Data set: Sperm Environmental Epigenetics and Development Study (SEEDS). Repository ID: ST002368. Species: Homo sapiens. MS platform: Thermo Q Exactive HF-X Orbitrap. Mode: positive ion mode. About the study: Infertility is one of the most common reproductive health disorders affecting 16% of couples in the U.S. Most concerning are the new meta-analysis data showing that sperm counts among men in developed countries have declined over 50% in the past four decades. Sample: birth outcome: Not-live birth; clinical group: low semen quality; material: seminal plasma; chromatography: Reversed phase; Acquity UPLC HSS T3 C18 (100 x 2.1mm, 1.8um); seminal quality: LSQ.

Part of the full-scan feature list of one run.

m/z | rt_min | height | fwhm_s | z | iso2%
443.1668 | 2.99 | 6.5e6 | 4 | 2 | -
301.1042 | 2.99 | 4.1e6 | 6 | - | -
153.1275 | 2.99 | 4.0e6 | 346 | - | -
451.1526 | 2.99 | 3.6e6 | 6 | - | -
106.0464 | 2.99 | 3.0e6 | 6 | - | -
450.6489 | 2.99 | 2.3e6 | 6 | - | -
300.7683 | 2.99 | 2.0e6 | 6 | - | -
311.1237 | 3.01 | 2.3e7 | 5 | 1 | -
132.1021 | 3.01 | 2.1e7 | 10 | - | -
359.6537 | 3.01 | 1.1e7 | 4 | - | -
472.4834 | 3.01 | 4.8e6 | 4 | - | -
472.7340 | 3.01 | 4.0e6 | 4 | - | -
161.0122 | 3.01 | 1.8e6 | 12 | - | -
163.9767 | 3.03 | 1.5e7 | 60 | - | -
332.1816 | 3.03 | 1.3e7 | 4 | - | -
293.1131 | 3.03 | 9.8e6 | 5 | 1 | -
309.0976 | 3.03 | 5.0e6 | 6 | - | -
490.2147 | 3.03 | 3.7e6 | 5 | 2 | -
433.2042 | 3.07 | 1.6e7 | 4 | - | -
335.1442 | 3.07 | 1.6e7 | 4 | - | -
187.1078 | 3.07 | 1.3e7 | 5 | - | -
349.6406 | 3.07 | 1.1e7 | 4 | - | -
308.1340 | 3.07 | 5.0e6 | 12 | 1 | 67
328.1389 | 3.07 | 4.5e6 | 8 | 1 | -
367.8565 | 3.09 | 1.0e7 | 4 | - | -
181.0734 | 3.09 | 4.5e6 | 5 | - | -
472.4834 | 3.11 | 1.4e7 | 6 | 2 | -
472.7317 | 3.11 | 1.4e7 | 4 | - | -
378.1879 | 3.11 | 1.2e7 | 7 | - | -
378.3881 | 3.11 | 1.2e7 | 8 | - | -
102.9703 | 3.11 | 1.0e7 | 7 | - | -
343.1485 | 3.11 | 4.7e6 | 6 | - | -
181.9873 | 3.11 | 2.8e6 | 71 | - | -
629.9722 | 3.11 | 1.8e6 | 6 | - | -
263.8048 | 3.14 | 2.5e7 | 4 | 3 | -
136.9897 | 3.14 | 2.3e6 | 35 | - | -
161.0122 | 3.14 | 1.7e6 | 16 | - | -
134.9966 | 3.16 | 1.1e7 | 39 | - | -
191.0735 | 3.16 | 6.3e6 | 5 | - | -
140.0683 | 3.16 | 2.7e6 | 15 | - | -
125.0391 | 3.16 | 2.6e6 | 38 | - | -
250.0761 | 3.16 | 2.2e6 | 5 | - | -
173.0785 | 3.18 | 1.4e7 | 5 | - | -
174.1490 | 3.18 | 1.9e6 | 5 | - | -
415.1879 | 3.21 | 3.7e6 | 4 | - | -
604.2579 | 3.21 | 2.4e6 | 4 | - | -
169.0472 | 3.21 | 1.6e6 | 8 | - | -
448.1562 | 3.23 | 1.4e7 | 5 | - | -
217.0503 | 3.23 | 1.3e7 | 5 | - | -
440.2061 | 3.23 | 1.2e7 | 5 | - | -
302.1765 | 3.23 | 8.0e6 | 4 | - | -
440.4568 | 3.23 | 6.5e6 | 5 | - | -
279.7647 | 3.23 | 6.1e6 | 5 | - | -
121.0842 | 3.23 | 5.9e6 | 4 | - | -
103.0543 | 3.23 | 4.9e6 | 4 | - | -
177.0578 | 3.23 | 4.0e6 | 5 | - | -
586.2719 | 3.23 | 4.0e6 | 5 | 3 | -
378.1752 | 3.23 | 2.7e6 | 7 | - | -
159.0473 | 3.23 | 2.5e6 | 5 | - | -
243.5552 | 3.23 | 1.6e6 | 5 | - | -
583.2839 | 3.25 | 1.5e7 | 5 | 3 | -
511.9066 | 3.25 | 7.7e6 | 4 | 3 | -
187.1442 | 3.25 | 2.2e6 | 5 | - | -
874.4224 | 3.25 | 1.8e6 | 5 | 2 | -
310.1759 | 3.25 | 1.8e6 | 8 | - | -
164.9846 | 3.27 | 1.9e7 | 38 | 1 | -
116.9860 | 3.27 | 1.9e7 | 14 | - | -
134.9965 | 3.27 | 1.1e7 | 8 | - | -
149.0123 | 3.27 | 7.4e6 | 29 | - | -
363.5087 | 3.30 | 3.4e7 | 7 | - | -
195.1235 | 3.30 | 2.9e7 | 4 | - | -
186.1182 | 3.30 | 1.2e7 | 4 | - | -
149.0027 | 3.30 | 1.8e6 | 166 | - | -
296.0876 | 3.30 | 1.7e6 | 8 | - | -
287.1768 | 3.32 | 3.2e7 | 5 | 2 | -
702.3895 | 3.32 | 3.0e7 | 4 | - | -
565.2525 | 3.32 | 1.9e7 | 4 | - | -
353.2024 | 3.32 | 1.3e7 | 4 | - | -
362.6890 | 3.32 | 1.1e7 | 4 | - | -
378.1538 | 3.32 | 3.7e6 | 7 | - | -
378.6575 | 3.32 | 3.1e6 | 4 | - | -
389.2393 | 3.32 | 2.8e6 | 7 | - | -
540.1936 | 3.34 | 5.5e6 | 5 | - | -
370.6715 | 3.34 | 2.6e6 | 5 | - | -
167.0836 | 3.36 | 3.0e7 | 3 | 1 | -
247.1287 | 3.36 | 2.4e7 | 6 | 1 | -
331.1649 | 3.36 | 2.2e7 | 3 | - | -
121.0779 | 3.36 | 1.6e7 | 3 | - | -
93.0699 | 3.36 | 1.5e7 | 6 | - | -
119.0730 | 3.36 | 1.5e7 | 3 | - | -
94.0413 | 3.36 | 1.5e7 | 4 | - | -
109.0648 | 3.36 | 1.4e7 | 3 | - | -
512.7336 | 3.36 | 1.3e7 | 4 | 2 | -
121.0648 | 3.36 | 1.3e7 | 5 | - | -
77.0386 | 3.36 | 1.3e7 | 3 | 1 | -
135.0804 | 3.36 | 1.3e7 | 3 | - | -
102.0464 | 3.36 | 1.1e7 | 3 | - | -
79.0542 | 3.36 | 1.1e7 | 3 | - | -
105.0699 | 3.36 | 1.1e7 | 3 | - | -
118.0651 | 3.36 | 1.0e7 | 3 | - | -
